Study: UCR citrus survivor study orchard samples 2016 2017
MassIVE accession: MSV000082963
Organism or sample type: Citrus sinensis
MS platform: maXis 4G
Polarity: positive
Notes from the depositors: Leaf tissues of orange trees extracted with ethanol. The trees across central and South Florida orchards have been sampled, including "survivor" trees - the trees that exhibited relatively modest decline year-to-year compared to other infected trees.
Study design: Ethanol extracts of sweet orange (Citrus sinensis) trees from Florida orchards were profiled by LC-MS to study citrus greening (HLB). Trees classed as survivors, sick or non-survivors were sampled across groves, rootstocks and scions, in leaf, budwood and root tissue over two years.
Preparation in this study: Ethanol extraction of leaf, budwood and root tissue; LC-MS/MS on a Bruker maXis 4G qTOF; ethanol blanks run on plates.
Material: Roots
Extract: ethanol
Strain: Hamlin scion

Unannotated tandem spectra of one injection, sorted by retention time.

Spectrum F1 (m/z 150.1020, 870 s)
80.9464 / 34
109.0805 / 7
124.1082 / 7
133.0707 / 7
135.0646 / 12
150.1001 / 100

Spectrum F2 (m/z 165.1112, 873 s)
79.0510 / 8
83.0575 / 6
107.0584 / 9
118.9700 / 6
123.9642 / 6
124.0889 / 19
125.0758 / 16
125.1104 / 10
135.0828 / 8
142.9549 / 6
147.0893 / 4
148.0875 / 4
165.1086 / 100

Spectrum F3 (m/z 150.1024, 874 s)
82.0674 / 6
94.0645 / 9
95.0519 / 7
103.9485 / 12
107.0593 / 5
109.0736 / 5
110.0569 / 8
124.0936 / 8
133.0716 / 9
134.0758 / 11
137.0814 / 9
150.1004 / 100

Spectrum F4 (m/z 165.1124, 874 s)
83.0601 / 15
107.0585 / 6
119.9842 / 7
123.0934 / 5
124.0856 / 4
125.0827 / 23
125.9524 / 12
136.0879 / 7
147.0885 / 6
148.0833 / 6
149.0764 / 5
165.1112 / 100

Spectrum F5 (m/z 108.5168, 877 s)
108.0575 / 15
108.0811 / 100
108.5154 / 32

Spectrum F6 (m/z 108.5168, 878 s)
97.0088 / 59
98.0113 / 100
106.0133 / 47

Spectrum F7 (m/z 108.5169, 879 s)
74.9378 / 6
87.0042 / 18
88.0068 / 15
88.0255 / 4
96.0128 / 10
97.0104 / 4
97.9421 / 3
98.0134 / 100
99.0147 / 2
107.0156 / 37

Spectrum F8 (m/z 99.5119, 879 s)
78.9979 / 5
87.0037 / 4
88.0041 / 61
89.0006 / 5
92.9471 / 4
96.0094 / 6
97.0093 / 100
97.1109 / 2
98.0060 / 9

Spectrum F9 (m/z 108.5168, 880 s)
77.9937 / 5
83.9975 / 6
86.0042 / 6
87.0037 / 49
95.0195 / 6
96.0082 / 45
97.0070 / 13
97.0281 / 4
98.0129 / 100
98.9510 / 3
100.0243 / 3
105.0143 / 6
106.0155 / 27
107.0158 / 12

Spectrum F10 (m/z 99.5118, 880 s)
78.9977 / 4
87.0037 / 9
88.0032 / 36
88.9858 / 3
89.9486 / 2
92.9470 / 4
96.0076 / 3
97.0092 / 100
98.0075 / 12

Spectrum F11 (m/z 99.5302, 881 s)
79.0170 / 9
79.9886 / 5
87.0039 / 18
88.0037 / 44
88.0223 / 18
89.0077 / 4
90.9463 / 8
91.9492 / 4
96.0091 / 37
97.0091 / 100
98.0058 / 12

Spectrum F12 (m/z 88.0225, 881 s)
86.0112 / 100
86.5072 / 68

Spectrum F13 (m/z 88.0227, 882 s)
77.9969 / 45
86.0055 / 100
86.5034 / 30

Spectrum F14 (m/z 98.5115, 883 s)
77.9988 / 3
86.9624 / 2
87.0033 / 77
87.0819 / 3
88.0023 / 3
88.0232 / 2
90.9461 / 7
91.1079 / 2
95.0074 / 5
95.9819 / 4
96.0090 / 100
97.0100 / 16

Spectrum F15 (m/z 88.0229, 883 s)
79.0460 / 34
86.0053 / 100

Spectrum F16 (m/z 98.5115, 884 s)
77.9998 / 5
86.0085 / 6
87.0038 / 92
90.9472 / 5
95.0098 / 3
96.0088 / 100
97.0091 / 10

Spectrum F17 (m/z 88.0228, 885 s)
77.9977 / 34
80.0331 / 32
86.0051 / 100

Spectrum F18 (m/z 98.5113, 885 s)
77.9968 / 10
82.9989 / 2
86.0055 / 4
87.0035 / 75
90.9472 / 6
95.0111 / 3
96.0089 / 100
97.0109 / 3

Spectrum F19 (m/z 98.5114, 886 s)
77.9974 / 5
86.0074 / 4
87.0034 / 63
90.9475 / 5
95.0099 / 4
96.0087 / 100
97.0092 / 2

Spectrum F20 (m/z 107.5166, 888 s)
81.9999 / 18
86.0048 / 100
87.0049 / 12
88.9512 / 7
95.0107 / 82
96.0045 / 17
97.0058 / 18
97.9541 / 13
104.0137 / 12

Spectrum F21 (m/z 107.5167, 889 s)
80.9370 / 26
86.0088 / 55
87.0110 / 35
95.0101 / 100
96.0075 / 89
98.0115 / 23

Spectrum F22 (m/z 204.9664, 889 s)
143.9935 / 13
146.9600 / 12
160.0197 / 24
169.0220 / 13
170.0439 / 16
172.0251 / 17
177.9833 / 12
184.0436 / 13
185.0588 / 23
186.0630 / 12
186.9441 / 16
192.0380 / 100
192.9720 / 14
193.9888 / 15

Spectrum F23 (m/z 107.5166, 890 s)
77.0029 / 14
86.0062 / 100
87.0044 / 14
90.9453 / 9
95.0110 / 68
96.0104 / 17
97.0281 / 18
104.0148 / 8
104.0329 / 37

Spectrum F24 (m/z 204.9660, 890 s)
87.0430 / 15
126.9666 / 15
146.9606 / 39
150.9991 / 17
161.9658 / 16
169.0203 / 20
169.0502 / 23
172.0306 / 87
181.0282 / 36
185.0555 / 37
192.0072 / 16
192.0404 / 100
194.9831 / 29
202.9660 / 16

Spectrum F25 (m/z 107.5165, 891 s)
81.0427 / 18
81.9987 / 31
84.0137 / 36
86.0058 / 89
87.0054 / 54
93.0195 / 18
95.0112 / 100
97.9496 / 19
98.0156 / 20
104.0140 / 21

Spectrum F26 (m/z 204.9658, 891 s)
80.9580 / 16
118.9610 / 17
129.0774 / 18
135.9488 / 15
139.9882 / 24
172.0265 / 16
181.9522 / 22
183.0320 / 24
185.0606 / 27
192.0388 / 100
200.0693 / 16
202.0662 / 17
202.9513 / 18
204.9663 / 24

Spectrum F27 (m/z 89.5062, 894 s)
77.9998 / 4
82.9939 / 2
86.0039 / 4
87.0034 / 100

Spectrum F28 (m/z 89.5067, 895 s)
86.0079 / 7
87.0036 / 100

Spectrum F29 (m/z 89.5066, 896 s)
77.9984 / 5
86.0046 / 3
87.0037 / 100
88.0025 / 2

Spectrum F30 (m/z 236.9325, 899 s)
99.9636 / 11
155.9702 / 11
160.9065 / 11
167.9196 / 13
168.9251 / 20
169.9334 / 34
186.9343 / 19
201.9219 / 15
203.9397 / 44
204.9459 / 16
211.9251 / 16
213.9218 / 100
216.0380 / 11
231.9328 / 39

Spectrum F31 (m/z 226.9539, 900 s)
91.0534 / 90
114.9712 / 34
128.0600 / 39
131.0491 / 98
145.9267 / 37
158.0735 / 33
163.9391 / 90
171.0448 / 53
175.0394 / 51
181.9495 / 100
184.9692 / 39
187.0383 / 54
204.9638 / 57
213.0508 / 48

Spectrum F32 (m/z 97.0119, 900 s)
74.9421 / 6
77.9975 / 17
86.0059 / 12
87.0033 / 100
90.9471 / 29
95.0110 / 8
97.0096 / 31

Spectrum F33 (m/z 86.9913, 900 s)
84.9581 / 100
